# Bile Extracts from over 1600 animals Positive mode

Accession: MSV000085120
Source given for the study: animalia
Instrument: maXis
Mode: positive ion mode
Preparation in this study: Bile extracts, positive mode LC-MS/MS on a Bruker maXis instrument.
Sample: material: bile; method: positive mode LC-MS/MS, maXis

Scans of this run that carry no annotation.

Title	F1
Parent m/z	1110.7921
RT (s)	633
158.9652, 189;
216.9207, 97;
226.8943, 64;
226.9510, 999;
270.9710, 57;
294.9409, 100;
362.8361, 57;
362.9278, 327;
420.8855, 73;
430.9158, 605;
431.9114, 78;
498.8531, 61;
498.8985, 387;
546.8513, 60;
566.8826, 198;
634.8944, 148;
702.8346, 69;
770.8063, 61
END

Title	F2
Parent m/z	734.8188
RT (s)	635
134.9988, 76;
158.9630, 265;
184.0691, 39;
192.9190, 49;
200.9529, 127;
216.9217, 43;
218.9234, 43;
226.9072, 103;
226.9520, 999;
243.9423, 43;
260.9397, 43;
270.9404, 47;
270.9818, 102;
294.9258, 67;
328.8896, 38;
362.9319, 111;
363.9182, 56;
430.9091, 103
END

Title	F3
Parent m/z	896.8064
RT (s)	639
158.9636, 143;
200.9550, 80;
216.9127, 239;
218.8975, 79;
218.9182, 100;
226.8983, 73;
226.9509, 999;
227.9552, 76;
270.9714, 127;
270.9942, 83;
294.9431, 118;
336.9183, 95;
352.8957, 218;
354.8799, 136;
362.9255, 193;
420.8834, 289;
421.8978, 86;
430.9124, 192
END

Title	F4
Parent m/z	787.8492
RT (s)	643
158.9646, 268;
200.9582, 106;
226.9214, 194;
226.9493, 999;
228.9545, 67;
243.9397, 153;
244.9803, 173;
251.0820, 67;
270.9698, 126;
294.9475, 107;
310.9121, 71;
311.0086, 138;
312.0429, 102;
362.9280, 76;
378.9069, 77;
430.9096, 71;
447.9058, 64;
448.9479, 66
END

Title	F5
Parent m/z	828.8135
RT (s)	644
158.9635, 160;
200.9514, 230;
216.9228, 354;
218.9194, 85;
226.9022, 51;
226.9516, 999;
270.9811, 52;
294.9355, 106;
336.9417, 48;
352.9003, 286;
353.9135, 72;
354.8949, 94;
362.8926, 68;
362.9248, 199;
420.8687, 117;
420.8864, 123;
430.9122, 91;
556.8592, 55
END

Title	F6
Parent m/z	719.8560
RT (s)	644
135.0029, 57;
158.9541, 114;
174.9510, 103;
176.0669, 138;
200.9517, 72;
226.9020, 53;
226.9498, 999;
242.9127, 84;
243.9404, 288;
244.9357, 85;
244.9791, 127;
270.9683, 60;
310.9317, 60;
312.9619, 53;
312.9974, 70;
379.9218, 61;
447.8750, 72;
472.8957, 61
END

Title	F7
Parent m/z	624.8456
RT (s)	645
158.9626, 317;
200.9549, 114;
216.9206, 360;
218.9179, 187;
226.9023, 44;
226.9506, 668;
286.0341, 49;
294.9398, 44;
352.8970, 49;
393.9652, 56;
413.9893, 46;
477.9274, 49;
477.9944, 84;
540.0100, 310;
557.9896, 75;
621.9038, 56;
622.0278, 999;
623.0267, 97
END

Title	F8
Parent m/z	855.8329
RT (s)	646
158.9625, 178;
174.9499, 104;
200.9557, 215;
226.9005, 87;
226.9517, 999;
243.9422, 223;
244.9794, 85;
256.9626, 164;
270.9783, 105;
294.9377, 149;
310.9373, 130;
311.0160, 72;
311.9182, 96;
312.0317, 115;
362.9323, 182;
379.9188, 111;
430.8998, 146;
447.8965, 128
END

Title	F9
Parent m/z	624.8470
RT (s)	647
158.9647, 248;
174.0521, 45;
216.9226, 380;
218.8896, 45;
218.9194, 116;
226.9507, 527;
270.9848, 48;
351.9634, 63;
352.9402, 49;
455.9975, 74;
475.9904, 49;
477.9984, 45;
540.0065, 149;
558.0021, 78;
558.0574, 57;
621.8790, 58;
622.0328, 999;
623.0278, 194
END

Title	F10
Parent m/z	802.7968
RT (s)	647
158.9577, 393;
200.9502, 179;
216.9200, 142;
226.8634, 71;
226.9460, 999;
256.9444, 73;
260.9510, 62;
270.9777, 76;
294.9317, 84;
362.8951, 92;
362.9288, 291;
420.8829, 76;
430.8819, 78;
430.9214, 160;
464.8545, 60;
799.5933, 93;
799.6779, 80;
800.6931, 66
END

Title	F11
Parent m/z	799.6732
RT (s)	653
158.9623, 223;
184.0735, 68;
200.9499, 85;
226.9492, 999;
252.9487, 90;
256.9151, 63;
256.9617, 133;
270.9803, 63;
294.9342, 149;
326.8943, 61;
342.9034, 60;
362.9283, 185;
430.9072, 95;
488.8709, 105;
498.8846, 77;
543.4366, 63;
663.9933, 60;
799.6740, 164
END

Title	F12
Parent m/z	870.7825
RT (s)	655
135.0025, 92;
158.9666, 106;
162.0527, 63;
176.0652, 48;
200.9547, 45;
216.9151, 68;
226.9496, 999;
227.9582, 48;
294.9198, 74;
362.9264, 267;
394.8652, 38;
430.8676, 71;
430.9113, 135;
488.8512, 41;
517.3640, 50;
799.6636, 56;
800.6381, 58;
800.6996, 101
END

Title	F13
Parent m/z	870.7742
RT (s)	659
158.9611, 134;
176.0706, 76;
200.9534, 57;
216.9241, 43;
226.9092, 60;
226.9471, 999;
227.9527, 60;
256.9425, 43;
270.9762, 153;
294.9254, 43;
362.9228, 161;
430.8901, 72;
430.9124, 98;
600.9490, 44;
634.8524, 57;
799.6734, 89;
800.6926, 56;
801.6954, 45
END

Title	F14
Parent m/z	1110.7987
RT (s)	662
158.9631, 178;
226.9500, 999;
294.9411, 136;
336.9319, 84;
362.9259, 648;
363.9247, 98;
430.9093, 941;
431.9146, 111;
498.8257, 91;
498.8479, 152;
498.8963, 395;
566.8379, 87;
566.8824, 285;
568.7855, 78;
634.8423, 105;
634.8901, 206;
702.8723, 213;
770.8298, 109
END

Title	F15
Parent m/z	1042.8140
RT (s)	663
158.9662, 107;
216.9202, 45;
226.9479, 999;
227.9568, 49;
294.9305, 91;
295.9552, 50;
362.8391, 71;
362.8657, 53;
362.9255, 600;
430.9081, 600;
431.9149, 66;
498.9005, 270;
517.4284, 45;
566.8799, 224;
634.7736, 50;
634.8752, 144;
702.8657, 128;
770.8267, 63
END

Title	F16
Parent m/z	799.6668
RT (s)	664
119.9964, 59;
158.9643, 173;
200.9525, 48;
216.9183, 59;
226.9512, 999;
256.9677, 63;
294.9272, 40;
322.9789, 45;
325.1870, 43;
392.8907, 39;
404.9195, 43;
424.9588, 39;
430.9130, 80;
521.4528, 39;
523.4644, 75;
528.0088, 38;
549.4575, 45;
799.6677, 251
END

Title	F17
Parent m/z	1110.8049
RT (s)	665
158.9629, 136;
226.8995, 144;
226.9511, 999;
270.9701, 85;
294.9389, 249;
362.9241, 638;
430.8157, 103;
430.8557, 127;
430.9146, 835;
432.9237, 85;
498.9021, 539;
499.9099, 125;
566.8853, 204;
634.8169, 85;
634.8670, 243;
702.8759, 153;
770.8281, 104;
838.8608, 93
END

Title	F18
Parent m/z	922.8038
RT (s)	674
135.0069, 67;
176.0648, 63;
226.9513, 999;
232.8581, 65;
242.9719, 60;
243.9421, 79;
254.9816, 67;
311.9288, 163;
312.0005, 77;
312.0338, 89;
362.9219, 191;
379.9077, 88;
430.9170, 181;
447.8999, 118;
448.0260, 102;
851.7131, 108;
852.7083, 79;
857.7502, 68
END

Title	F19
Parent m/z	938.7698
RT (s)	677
158.9657, 224;
226.9514, 999;
227.9467, 70;
243.9347, 56;
270.9827, 195;
294.9397, 137;
362.8883, 92;
362.9256, 380;
404.9353, 58;
420.8861, 72;
430.9142, 430;
460.8832, 62;
461.1870, 55;
498.9033, 76;
566.8884, 86;
702.8793, 65;
799.7044, 57;
871.7277, 55
END

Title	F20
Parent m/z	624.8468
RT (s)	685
148.9854, 52;
158.9662, 163;
176.0677, 65;
200.9553, 144;
216.8895, 58;
216.9206, 161;
226.9484, 103;
270.9839, 61;
283.2463, 60;
475.9835, 81;
477.9912, 57;
539.9800, 126;
540.0128, 127;
558.0173, 64;
621.9147, 87;
622.0273, 999;
622.9883, 74;
623.0235, 99
END

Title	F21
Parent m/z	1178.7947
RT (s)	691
158.9624, 94;
216.9238, 71;
226.9524, 857;
294.9400, 177;
362.9227, 451;
430.9114, 999;
431.9109, 84;
498.8890, 332;
499.9200, 81;
566.8117, 148;
566.8442, 110;
566.8964, 261;
634.8775, 135;
702.8119, 85;
702.8625, 206;
770.8525, 175;
770.8945, 91;
838.8165, 99
END

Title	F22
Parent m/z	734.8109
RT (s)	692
135.0056, 74;
158.9383, 48;
158.9666, 362;
175.0354, 47;
200.9593, 64;
216.9266, 46;
226.9512, 999;
294.9354, 97;
295.9431, 48;
308.9355, 52;
328.9645, 41;
362.9288, 114;
392.8847, 77;
670.6040, 58
END

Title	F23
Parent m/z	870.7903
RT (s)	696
158.9684, 200;
162.0511, 37;
226.9502, 999;
239.9563, 34;
256.9417, 41;
294.9383, 140;
324.8961, 48;
354.8896, 35;
362.9318, 222;
381.8726, 33;
392.8755, 79;
430.8748, 69;
430.9101, 155;
465.1585, 36;
498.9066, 37;
573.4814, 38;
574.4895, 44;
800.6829, 46
END

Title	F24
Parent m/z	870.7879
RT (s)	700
151.1464, 36;
158.9629, 195;
200.9431, 45;
226.9504, 999;
255.0847, 34;
269.9949, 34;
294.9319, 111;
326.9297, 48;
336.9157, 35;
362.9227, 107;
363.9236, 45;
392.8709, 42;
430.9123, 93;
460.8598, 58;
498.8984, 56;
799.6841, 52;
800.6504, 39;
800.6988, 33
END

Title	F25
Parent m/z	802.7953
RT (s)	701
132.9836, 44;
134.9991, 80;
158.9592, 210;
226.9483, 999;
227.9596, 89;
256.9556, 94;
264.2699, 38;
270.9747, 43;
294.9351, 109;
323.9564, 41;
362.9226, 127;
430.9111, 110;
431.8739, 42;
566.8940, 36;
799.6815, 65;
800.6105, 44
END

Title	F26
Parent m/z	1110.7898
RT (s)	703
158.9517, 72;
174.0413, 67;
226.9472, 955;
294.9292, 169;
362.9256, 725;
363.9161, 101;
430.9147, 999;
431.9041, 124;
498.9031, 301;
566.8885, 471;
567.8701, 67;
568.8872, 100;
634.8815, 260;
698.9434, 66;
702.7786, 76;
702.8226, 113;
702.8784, 155;
770.8510, 73
END

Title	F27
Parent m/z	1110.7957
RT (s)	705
158.9625, 127;
226.9515, 999;
294.9367, 119;
333.9682, 62;
362.8688, 90;
362.9239, 548;
404.8989, 67;
430.9165, 771;
431.9015, 83;
459.9521, 65;
498.8924, 575;
566.8964, 332;
634.8189, 122;
634.8762, 152;
702.8510, 193;
770.7999, 60;
770.8555, 55;
838.8346, 148
END

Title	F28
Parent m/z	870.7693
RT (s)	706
120.9908, 57;
158.9608, 179;
200.9546, 101;
226.9507, 999;
227.9461, 75;
243.9312, 61;
256.9386, 61;
270.9711, 126;
294.9365, 276;
312.0356, 64;
362.8476, 57;
362.9183, 248;
366.9060, 57;
430.9080, 161;
566.8799, 53;
799.6364, 55;
799.6967, 102;
800.6873, 95
END

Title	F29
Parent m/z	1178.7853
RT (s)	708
158.9635, 98;
226.9551, 840;
294.9412, 151;
362.9190, 364;
404.8942, 57;
430.9172, 999;
431.9099, 136;
498.8939, 272;
566.8864, 498;
583.8701, 59;
634.8821, 315;
702.7560, 68;
702.8022, 113;
702.8479, 243;
770.8306, 240;
819.1176, 64;
825.7137, 105;
856.7851, 64
END

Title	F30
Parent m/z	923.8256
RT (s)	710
134.9993, 82;
158.9635, 89;
226.9490, 999;
227.9551, 61;
243.9393, 199;
294.9329, 64;
311.0139, 70;
312.9922, 57;
320.9152, 54;
362.9245, 112;
379.8138, 72;
379.9020, 90;
379.9650, 80;
430.9131, 208;
447.8921, 145;
450.9559, 54;
451.1778, 60;
554.9611, 57
END

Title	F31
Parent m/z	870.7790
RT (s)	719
104.9397, 32;
135.0051, 39;
158.9323, 40;
158.9635, 150;
209.0371, 28;
226.9499, 999;
294.9371, 106;
311.9241, 29;
315.1882, 29;
326.9413, 28;
362.9244, 140;
404.9263, 31;
430.9127, 142;
465.2194, 38;
498.8910, 33;
800.6901, 32;
800.7563, 28
END

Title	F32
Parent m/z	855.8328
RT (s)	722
158.9561, 78;
175.9522, 57;
176.0738, 92;
200.9535, 123;
226.9162, 120;
226.9496, 999;
227.9590, 60;
243.9326, 150;
294.9442, 82;
312.0363, 86;
314.9985, 76;
362.9202, 223;
378.9573, 56;
379.8970, 89;
430.9087, 137;
447.8926, 126;
514.9581, 99;
851.6945, 55
END

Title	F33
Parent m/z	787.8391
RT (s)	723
135.0381, 55;
158.9407, 57;
158.9661, 337;
176.0619, 219;
200.9429, 104;
226.9484, 999;
227.9568, 75;
243.9366, 142;
294.9296, 107;
311.0112, 66;
312.0402, 112;
315.0052, 52;
362.9303, 180;
379.9005, 106;
380.9572, 56;
447.9137, 121;
498.8979, 74;
516.9765, 61
END

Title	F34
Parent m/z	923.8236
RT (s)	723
158.9629, 231;
200.9539, 94;
226.9492, 999;
227.9527, 91;
243.9412, 143;
270.9795, 197;
294.9390, 73;
310.9760, 81;
311.0179, 73;
311.9289, 97;
362.9254, 166;
379.0732, 77;
406.9461, 83;
418.8840, 81;
430.9117, 156;
447.9095, 111;
583.8780, 131;
853.7006, 75
END

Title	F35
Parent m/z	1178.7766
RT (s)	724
158.9640, 231;
200.9447, 95;
226.8984, 88;
226.9506, 999;
255.9756, 82;
294.9346, 212;
362.9226, 502;
363.9278, 94;
430.9095, 895;
498.8413, 91;
498.8943, 461;
566.8848, 305;
634.8718, 301;
702.8583, 295;
704.8682, 95;
770.8412, 180;
770.9025, 84;
838.8492, 88
END

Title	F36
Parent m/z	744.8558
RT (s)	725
135.0039, 182;
158.9308, 57;
158.9600, 163;
194.9200, 60;
198.9810, 57;
200.9167, 143;
200.9500, 999;
201.9589, 58;
202.9661, 60;
226.9465, 619;
243.9406, 79;
265.9566, 70;
269.9977, 66;
270.9669, 457;
271.9816, 63;
336.9244, 101;
337.9345, 80;
362.9278, 68
END

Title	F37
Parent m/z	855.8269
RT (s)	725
134.9880, 90;
158.9634, 176;
216.9237, 133;
226.9503, 999;
242.9499, 69;
243.9452, 254;
294.9330, 181;
311.0123, 50;
311.9235, 64;
362.9154, 141;
379.9111, 113;
430.9130, 209;
447.8988, 86;
498.9067, 76;
514.8611, 67;
515.8815, 54;
516.9476, 79;
852.5373, 54
END

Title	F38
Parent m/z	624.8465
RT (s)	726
134.9969, 79;
158.9622, 255;
200.9575, 134;
216.8784, 49;
216.9189, 277;
218.9167, 48;
226.9007, 56;
226.9493, 365;
227.9585, 51;
331.9516, 78;
351.9619, 59;
352.8759, 64;
353.9445, 59;
477.9137, 47;
478.0126, 54;
540.0126, 165;
622.0294, 999;
623.0262, 165
END

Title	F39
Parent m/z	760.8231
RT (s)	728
158.9611, 363;
184.0755, 63;
200.9296, 76;
200.9518, 239;
216.9226, 415;
218.9191, 83;
219.9229, 53;
226.9490, 999;
270.9800, 73;
284.9010, 47;
294.9318, 169;
336.9292, 106;
352.8970, 199;
362.9204, 132;
420.8885, 115;
421.2242, 54;
430.9018, 50;
488.8832, 42
END

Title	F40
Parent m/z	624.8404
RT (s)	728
135.0029, 67;
158.9644, 260;
200.8899, 43;
200.9530, 134;
216.9182, 336;
218.9124, 110;
226.9516, 439;
289.9391, 72;
331.9531, 44;
415.9588, 48;
477.9799, 98;
539.9768, 71;
540.0115, 110;
558.0134, 49;
621.9523, 111;
622.0369, 999;
622.9904, 111;
623.0411, 131
END

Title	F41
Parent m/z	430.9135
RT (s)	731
137.0655, 46;
158.0612, 45;
158.9150, 48;
158.9395, 161;
158.9627, 999;
178.8963, 52;
226.9507, 428
END

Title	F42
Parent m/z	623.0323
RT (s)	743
289.9420, 124;
331.9411, 69;
331.9673, 76;
351.9524, 67;
353.9493, 96;
393.9694, 263;
395.9605, 73;
413.9779, 124;
415.9771, 195;
455.9846, 130;
457.9825, 87;
475.9919, 298;
477.9576, 175;
477.9960, 460;
540.0082, 999;
541.0193, 120;
558.0202, 415;
623.0336, 784
END

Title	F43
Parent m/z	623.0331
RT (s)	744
269.9400, 86;
289.9343, 103;
290.9261, 96;
329.9583, 114;
331.9431, 122;
351.9615, 125;
393.9661, 232;
413.9728, 152;
415.9748, 164;
455.9835, 215;
457.9824, 111;
475.9975, 181;
477.9877, 494;
478.9961, 90;
540.0051, 999;
541.0071, 134;
558.0138, 308;
623.0309, 935
END

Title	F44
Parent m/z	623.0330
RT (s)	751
248.9830, 56;
274.9295, 66;
289.9401, 92;
331.9547, 92;
351.9610, 97;
393.9660, 205;
413.9727, 116;
415.9677, 136;
455.9868, 200;
457.9854, 57;
475.9894, 182;
477.9861, 399;
478.9914, 65;
540.0058, 999;
541.0124, 130;
558.0179, 378;
559.0229, 53;
623.0321, 985
END

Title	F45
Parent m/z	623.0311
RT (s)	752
287.9442, 53;
289.9472, 64;
290.9315, 68;
329.9566, 70;
331.9489, 132;
351.9641, 72;
353.9526, 60;
393.9705, 158;
413.9762, 135;
415.9715, 147;
455.9860, 248;
457.9815, 80;
475.9937, 267;
477.9887, 353;
540.0083, 999;
541.0062, 113;
558.0141, 272;
623.0347, 822
END

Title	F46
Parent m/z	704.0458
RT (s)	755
159.0323, 54;
184.0726, 54;
226.8808, 60;
346.9240, 51;
422.8003, 69;
490.7966, 53;
515.8379, 49;
546.7094, 82;
570.7255, 52;
602.0039, 127;
621.9894, 59;
644.0154, 999;
644.9869, 89;
645.0256, 136;
692.6437, 68
END

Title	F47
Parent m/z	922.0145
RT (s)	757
109.0990, 46;
184.0790, 70;
194.9485, 49;
211.9368, 50;
288.8622, 62;
301.1388, 148;
501.0327, 59;
541.0153, 50;
622.0374, 139;
643.9958, 50;
705.9492, 62;
750.6318, 46;
789.9697, 49;
828.7301, 49;
922.0199, 999
END

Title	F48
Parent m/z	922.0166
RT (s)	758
301.1369, 154;
452.8485, 74;
484.9734, 64;
622.0278, 156;
677.9592, 56;
697.9835, 50;
698.7043, 65;
751.9813, 50;
838.2455, 65;
922.0138, 999
END

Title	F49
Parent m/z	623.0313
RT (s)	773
125.9905, 60;
287.9473, 60;
289.9430, 87;
329.9584, 62;
331.9535, 149;
351.9609, 96;
353.9580, 56;
393.9700, 222;
413.9765, 187;
415.9682, 159;
455.9843, 208;
475.9918, 242;
477.9880, 386;
478.9891, 60;
540.0063, 999;
541.0090, 114;
558.0181, 337;
623.0321, 880
END

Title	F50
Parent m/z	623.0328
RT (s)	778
289.9436, 93;
291.9378, 57;
311.9467, 58;
329.9576, 65;
331.9531, 124;
351.9572, 101;
353.9533, 81;
393.9692, 232;
413.9734, 157;
415.9728, 155;
455.9901, 215;
457.9848, 83;
475.9912, 241;
477.9898, 444;
540.0054, 999;
541.0095, 129;
558.0180, 307;
623.0310, 851
END

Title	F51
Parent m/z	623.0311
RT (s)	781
289.9409, 68;
329.9607, 53;
331.9502, 103;
351.9603, 110;
393.9681, 210;
395.9674, 59;
413.9782, 143;
415.9751, 145;
455.9878, 183;
457.9837, 66;
475.9926, 204;
477.9883, 353;
478.9748, 45;
540.0063, 999;
541.0128, 126;
558.0175, 329;
559.0222, 50;
623.0312, 920
END

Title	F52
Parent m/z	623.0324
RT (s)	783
125.9905, 57;
269.9365, 57;
289.9424, 88;
331.9518, 122;
351.9582, 98;
352.9475, 49;
373.9635, 53;
393.9710, 238;
413.9770, 161;
415.9709, 162;
455.9895, 200;
457.9753, 53;
475.9928, 236;
477.9889, 385;
540.0054, 999;
541.0067, 122;
558.0189, 354;
623.0314, 976
END

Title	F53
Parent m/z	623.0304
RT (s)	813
269.9369, 51;
289.9396, 55;
291.9374, 41;
331.9523, 115;
351.9568, 82;
373.9628, 58;
393.9700, 218;
413.9743, 138;
415.9730, 144;
455.9878, 193;
457.9824, 71;
475.9943, 235;
477.9902, 377;
478.9865, 45;
540.0051, 997;
541.0097, 119;
558.0186, 308;
623.0327, 999
END
